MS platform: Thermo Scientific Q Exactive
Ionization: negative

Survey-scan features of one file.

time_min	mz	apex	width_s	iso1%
9.65	250.112	7.3e4	13	-
9.65	274.097	5.5e4	8	-
9.65	74.962	4.8e4	7	-
9.65	129.728	4.8e4	13	-
9.65	310.042	4.8e4	7	-
9.65	200.174	4.7e4	15	-
9.67	130.104	3.8e5	15	-
9.67	125.900	2.4e5	31	-
9.67	190.043	1.0e5	18	-
9.67	130.057	9.5e4	13	-
9.67	131.071	9.3e4	11	-
9.67	130.061	8.2e4	11	-
9.67	120.020	7.9e4	18	-
9.67	147.946	7.1e4	17	-
9.67	130.129	6.9e4	10	-
9.67	354.102	5.2e4	11	-
9.67	213.150	4.6e4	36	-
9.67	127.990	4.3e4	15	-
9.70	128.072	9.1e4	40	-
9.70	307.047	4.9e4	13	-
9.70	128.082	4.9e4	10	-
9.70	121.944	4.7e4	34	-
9.70	294.179	3.7e4	15	-
9.72	239.060	4.3e4	18	-
9.74	140.963	1.5e5	23	-
9.74	169.087	1.0e5	116	-
9.74	117.056	8.2e4	69	-
9.74	222.937	7.0e4	10	-
9.74	328.985	4.6e4	16	-
9.74	220.945	4.4e4	7	-
9.77	204.971	2.4e5	46	-
9.77	130.066	1.4e5	21	-
9.77	158.939	1.3e5	14	-
9.77	161.036	3.8e4	44	-
9.77	327.233	3.7e4	60	-
9.79	74.024	1.5e5	94	-
9.79	133.050	1.3e5	38	-
9.79	88.998	6.9e4	35	-
9.79	77.015	5.6e4	31	-
9.79	175.984	3.7e4	27	-
9.79	159.939	3.6e4	7	-
9.81	301.121	9.6e4	10	-
9.81	148.952	6.1e4	68	-
9.84	141.071	1.5e5	14	-
9.84	145.087	3.9e4	112	-
9.86	89.051	7.1e4	45	-
9.86	208.000	3.7e4	20	-
9.88	148.102	2.0e5	7	-
9.88	206.002	1.3e5	21	-
9.88	294.001	7.3e4	19	-
9.88	213.015	3.8e4	28	-
9.91	100.040	1.4e5	24	-
9.91	270.040	7.2e4	19	-
9.91	222.012	5.6e4	20	-
9.91	244.032	5.5e4	20	-
9.93	319.077	1.5e5	17	-
9.93	188.036	1.4e5	20	-
9.93	232.026	7.4e4	20	-
9.93	336.012	4.3e4	19	-
9.93	156.965	4.0e4	24	-
9.96	88.040	2.1e5	121	-
9.96	149.043	1.4e5	20	-
9.98	233.021	2.6e5	20	-
9.98	148.101	2.3e5	14	-
9.98	141.070	1.7e5	19	-
9.98	149.041	8.0e4	17	-
9.98	346.026	3.6e4	14	-
10.00	105.989	4.1e5	48	-
10.00	234.976	2.4e5	41	-
10.00	147.986	2.0e5	13	-
10.00	202.026	1.6e5	34	20
10.00	140.963	1.5e5	13	-
10.00	236.971	1.0e5	37	-
10.00	324.006	7.9e4	20	-
10.00	180.926	7.0e4	27	-
10.00	306.033	6.4e4	17	-
10.00	290.056	5.6e4	21	-
10.00	264.023	5.3e4	20	-
10.00	283.029	3.9e4	29	-
10.00	158.989	3.7e4	31	-
10.03	115.004	1.3e5	13	-
10.03	310.935	4.7e4	37	-
10.05	144.030	1.6e5	36	-
10.05	88.998	6.4e4	75	-
10.05	220.996	5.7e4	31	-
10.05	100.004	3.8e4	19	-
10.08	143.991	1.2e5	67	-
10.08	235.974	7.2e4	33	-
10.08	130.034	7.0e4	71	-
10.08	179.035	4.0e4	26	-
10.10	299.007	6.2e4	23	-
10.12	141.071	1.6e5	9	-
10.12	123.989	1.2e5	40	-
10.12	143.916	6.9e4	57	-
10.12	202.988	3.7e4	29	-
10.15	222.915	4.6e4	24	-
10.17	256.996	6.8e4	37	-
10.17	159.015	6.1e4	39	-
10.17	240.965	4.5e4	33	-
10.17	122.994	3.8e4	33	-
10.19	130.040	4.2e5	33	-
10.19	174.105	3.3e5	7	-
10.19	181.009	3.2e5	98	-
10.19	132.982	2.7e5	27	-
10.19	221.951	2.3e5	10	-
10.19	199.098	1.9e5	7	-
10.19	297.157	1.8e5	9	-
10.19	254.171	1.7e5	9	-
10.19	129.020	1.2e5	10	-
10.19	380.164	8.2e4	7	-
10.19	261.944	6.9e4	10	-
10.19	361.156	6.8e4	9	-
10.19	156.121	5.2e4	7	-
10.19	197.082	5.1e4	11	-
10.19	176.093	5.0e4	11	-
10.19	294.904	4.7e4	43	-
10.19	320.143	4.1e4	9	-
10.19	153.092	4.1e4	11	-
10.19	112.937	3.8e4	6	-
10.22	90.971	2.9e5	14	-
10.22	201.113	1.2e5	7	-
10.22	134.061	1.0e5	9	-
10.22	132.030	1.0e5	14	-
10.22	144.976	9.6e4	20	-
10.22	133.014	7.4e4	36	-
10.22	89.051	5.5e4	31	-
10.22	155.071	4.7e4	74	-
10.24	237.092	1.9e5	7	-
10.24	105.019	1.6e5	13	-
10.24	94.030	8.9e4	14	-
10.24	192.061	7.1e4	6	-
10.24	108.029	6.0e4	11	-
10.24	109.030	5.8e4	7	-
10.24	96.960	5.7e4	7	-
10.24	152.072	4.7e4	10	-
10.27	171.066	3.0e5	9	-
10.27	117.929	2.9e5	16	-
10.27	221.067	2.6e5	9	-
10.27	127.077	1.7e5	9	-
10.27	108.022	1.3e5	9	-
10.27	196.073	8.9e4	6	-
10.27	272.883	8.8e4	14	-
10.27	224.057	8.3e4	9	-
10.27	343.072	8.0e4	6	-
10.27	171.041	7.8e4	7	-
10.27	182.057	7.3e4	6	-
10.27	173.057	6.3e4	6	-
10.27	259.057	5.8e4	6	-
10.27	125.097	5.5e4	21	-
10.27	218.044	5.2e4	9	-
10.27	215.093	5.1e4	11	-
10.27	139.043	5.0e4	11	-
10.27	217.107	4.9e4	23	-
10.27	200.020	4.5e4	7	-
10.27	81.046	3.9e4	30	-
10.27	201.077	3.9e4	34	-
10.27	213.077	3.7e4	10	-
10.29	348.140	2.9e5	9	-
10.29	99.926	2.0e5	19	-
10.29	195.906	1.6e5	21	-
10.29	114.934	1.4e5	14	-
10.29	118.927	7.9e4	16	-
10.29	192.911	5.6e4	21	-
10.31	136.892	2.9e5	14	-
10.31	173.082	2.4e5	10	-
10.31	135.895	1.1e5	13	-
10.31	160.089	9.1e4	10	-
10.31	287.065	6.0e4	7	-
10.31	283.142	4.4e4	7	-
10.31	240.155	3.7e4	6	-
10.34	130.040	3.0e5	16	-
10.34	95.010	6.2e4	54	-
10.34	189.077	4.7e4	23	-
10.34	132.900	4.2e4	11	-
10.36	235.073	1.0e5	10	-
10.36	72.993	9.7e4	57	-
10.36	122.072	6.4e4	9	-
10.36	166.062	4.5e4	10	-
10.39	313.120	1.9e5	11	20
10.39	308.013	1.1e5	6	-
10.39	94.951	5.4e4	24	-
10.39	88.998	4.5e4	21	-
10.41	138.020	4.0e5	37	-
10.41	281.108	2.6e5	14	15
10.41	236.953	1.5e5	27	-
10.41	115.007	4.8e4	85	-
10.41	432.084	4.3e4	11	-
10.41	177.092	3.8e4	20	-
10.43	145.014	2.7e5	7	-
10.43	181.147	1.0e5	7	-
10.43	115.921	9.2e4	10	-
10.43	251.097	6.7e4	10	-
10.46	180.992	1.2e5	6	-
10.46	279.992	1.1e5	10	-
10.46	278.044	9.8e4	17	-
10.46	236.002	8.0e4	8	-
10.46	358.024	5.6e4	11	-
10.46	542.215	4.2e4	6	-
10.48	399.097	2.2e5	11	23
10.48	276.055	1.8e5	14	-
10.48	107.050	1.6e5	18	-
10.48	134.061	1.6e5	14	-
10.48	216.043	1.3e5	10	-
10.48	356.029	1.1e5	14	-
10.48	249.981	9.3e4	11	-
10.48	133.053	7.9e4	11	-
10.48	117.035	7.9e4	14	-
10.48	136.077	5.1e4	13	-
10.48	417.061	4.4e4	10	-
10.48	72.009	3.9e4	17	-
10.50	181.064	3.9e5	13	11
10.50	162.056	8.9e4	13	-
10.50	602.153	5.5e4	10	-
10.50	278.035	4.0e4	13	-
10.53	586.179	3.9e5	11	31
10.53	238.025	3.6e5	18	9
10.53	354.032	1.7e5	14	-
10.53	235.954	1.4e5	26	-
10.53	789.235	1.2e5	11	40
10.53	441.082	8.9e4	16	-
10.53	468.100	7.2e4	16	-
10.53	421.079	7.0e4	17	-
10.53	250.982	4.4e4	16	-
10.53	236.024	4.0e4	18	-
10.55	278.001	9.7e4	23	-
10.55	208.935	8.1e4	20	-
10.55	218.023	7.2e4	21	-
10.55	248.973	6.5e4	114	-
10.55	186.104	6.4e4	104	-
10.55	487.108	3.9e4	13	-
10.57	608.161	8.9e4	16	-
10.57	72.009	3.9e4	25	-
10.57	180.102	3.7e4	13	-
10.57	220.179	3.6e4	91	-
10.60	196.994	1.5e5	65	-
10.60	427.087	8.6e4	16	-
10.60	260.007	4.6e4	38	-
10.62	138.020	4.0e5	18	-
10.62	284.052	2.7e5	31	-
10.62	344.073	9.2e4	37	-
10.65	242.041	1.2e5	25	-
10.65	420.105	7.1e4	16	-
10.67	245.043	1.8e5	9	-
10.67	560.166	4.5e4	11	-
10.69	116.110	9.0e4	10	-
10.69	115.004	7.8e4	10	-
10.72	308.013	1.3e5	30	17
10.74	106.041	3.3e5	27	-
10.74	101.061	3.0e5	98	-
10.74	96.977	1.6e5	74	-
10.76	94.951	7.3e4	44	-
10.76	130.061	3.7e4	25	-
10.76	122.993	3.7e4	43	-
10.79	116.057	1.3e5	4	-
10.79	379.092	7.7e4	17	-
10.79	348.006	5.6e4	18	-
10.79	116.151	4.7e4	14	-
10.79	319.128	4.6e4	14	-
10.81	173.958	5.6e4	25	-
10.81	324.044	4.7e4	27	-
10.81	96.985	4.6e4	67	-
10.81	397.102	3.9e4	14	-
10.83	200.054	2.1e5	17	-
10.83	129.092	2.0e5	207	-
10.83	219.176	2.0e5	79	-
10.83	134.865	8.7e4	17	-
10.83	214.049	7.6e4	14	-
10.83	534.152	7.2e4	21	-
10.83	182.988	6.2e4	18	-
10.83	274.061	6.1e4	14	-
10.83	232.050	4.7e4	15	-
10.83	190.040	4.5e4	20	-
10.83	165.056	4.1e4	18	-
10.86	255.133	3.9e5	11	10
10.86	130.134	2.1e5	11	-
10.86	292.034	1.9e5	14	-
10.86	233.151	1.6e5	10	-
10.86	349.092	1.5e5	11	-
10.86	289.071	9.7e4	10	-
10.86	161.046	9.6e4	20	-
10.86	127.897	8.4e4	15	-
10.86	134.973	8.1e4	34	-
10.86	114.937	7.4e4	18	-
10.86	119.947	7.4e4	58	-
10.86	265.148	7.3e4	14	-
10.86	134.866	6.3e4	14	-
10.86	294.029	6.2e4	18	-
10.86	138.988	5.9e4	11	-
10.86	238.067	5.8e4	17	-
10.86	147.947	5.6e4	20	-
10.86	174.030	4.1e4	14	-
10.86	254.221	4.0e4	20	-
10.86	92.928	3.7e4	18	-
10.88	85.029	1.3e5	81	-
10.88	225.015	1.3e5	18	-
10.88	179.990	6.8e4	17	-
10.88	99.045	6.5e4	25	-
10.88	120.020	6.4e4	62	-
10.88	232.979	6.3e4	74	-
10.88	204.913	5.9e4	33	-
10.88	351.087	5.8e4	13	-
10.88	258.083	5.3e4	14	-
10.88	136.863	4.8e4	11	-
10.88	232.013	4.7e4	18	-
10.88	213.015	4.7e4	47	-
10.88	276.932	3.8e4	63	-
10.90	125.899	1.6e5	15	-
10.90	132.868	1.5e5	17	-
10.90	120.016	1.0e5	64	-
10.90	198.954	8.8e4	71	-
10.90	122.022	8.6e4	24	-
10.90	131.071	8.4e4	37	-
10.90	254.107	7.9e4	13	-
10.90	262.029	5.4e4	11	-
10.90	180.926	5.3e4	34	-
10.90	135.031	5.3e4	51	-
10.93	125.900	2.0e5	18	-
10.93	117.116	1.4e5	14	-
10.93	211.000	1.0e5	44	-
10.93	166.015	6.9e4	38	-
10.93	140.964	6.5e4	10	-
10.93	258.921	5.8e4	54	-
10.93	141.092	5.3e4	146	-
10.93	160.935	5.0e4	17	-
10.93	173.045	4.8e4	24	-
10.93	80.012	4.7e4	40	-
10.93	88.998	4.2e4	10	-
10.93	74.962	3.7e4	31	-
10.95	95.010	7.1e4	31	-
10.95	95.025	7.0e4	112	-
10.95	222.016	6.0e4	28	-
10.95	164.035	4.3e4	55	-
10.97	157.098	6.9e4	16	-
10.97	127.040	5.5e4	140	-
10.97	225.052	5.2e4	23	-
10.97	164.978	4.3e4	27	-
10.97	122.967	4.3e4	34	-
10.97	206.950	3.6e4	26	-
11.00	154.947	3.1e5	74	-
11.00	95.980	2.6e5	75	-
11.00	116.033	2.1e5	18	-
11.00	183.005	7.4e4	48	-
11.02	115.077	4.3e5	137	-
11.02	106.041	2.7e5	26	-
11.02	130.040	2.1e5	33	-
11.02	94.951	6.9e4	38	-
11.07	176.984	9.4e4	67	-
11.07	101.981	4.8e4	23	-
11.09	130.135	1.9e5	13	-
11.09	116.972	8.0e4	44	-
11.12	131.035	3.0e5	13	-
11.12	100.986	1.1e5	46	-
11.12	142.996	9.7e4	53	-
11.12	95.010	7.3e4	16	-
11.14	286.974	4.6e4	31	-
11.16	270.943	9.4e4	31	-
11.16	156.005	4.7e4	92	-
11.19	76.970	3.9e5	75	-
11.19	244.906	4.0e4	27	-
11.21	181.009	3.4e5	43	-
11.21	162.960	2.7e5	31	-
11.21	188.939	1.7e5	27	-
11.21	144.975	8.9e4	28	-
11.24	204.971	1.9e5	31	-
11.24	130.134	1.8e5	9	-
11.24	228.932	1.7e5	30	-
11.24	246.981	9.2e4	38	-
11.24	143.991	7.1e4	31	-
11.24	294.904	5.3e4	24	-
11.24	310.935	5.0e4	26	-
11.31	195.906	7.3e4	11	-
11.31	95.010	5.5e4	13	-
11.33	236.953	8.3e4	13	-
11.36	359.125	3.5e5	21	25
11.36	367.028	4.8e4	8	-
11.38	116.036	1.1e5	27	-
11.38	283.998	5.6e4	14	-
11.38	115.921	5.1e4	15	-
11.38	381.107	4.8e4	17	-
11.38	130.060	3.9e4	17	-
11.38	407.136	3.8e4	28	-
11.40	87.027	2.6e5	6	-
11.40	475.134	1.6e5	15	-
11.40	140.964	8.9e4	33	-
11.40	283.007	3.8e4	14	-
11.43	145.030	3.1e5	11	-
11.43	288.054	6.1e4	13	-
11.43	110.976	4.6e4	7	-
11.43	111.045	4.4e4	23	-
11.43	101.013	3.7e4	21	-
11.45	94.039	1.3e5	7	-
11.45	251.048	9.0e4	42	-
11.45	128.005	4.6e4	51	-
11.45	115.007	4.1e4	38	-
11.45	135.051	4.0e4	11	-
11.47	116.111	2.2e5	15	-
11.47	380.153	1.0e5	10	-
11.47	225.054	5.5e4	10	-
11.47	301.152	5.2e4	14	-
11.47	144.027	4.0e4	11	-
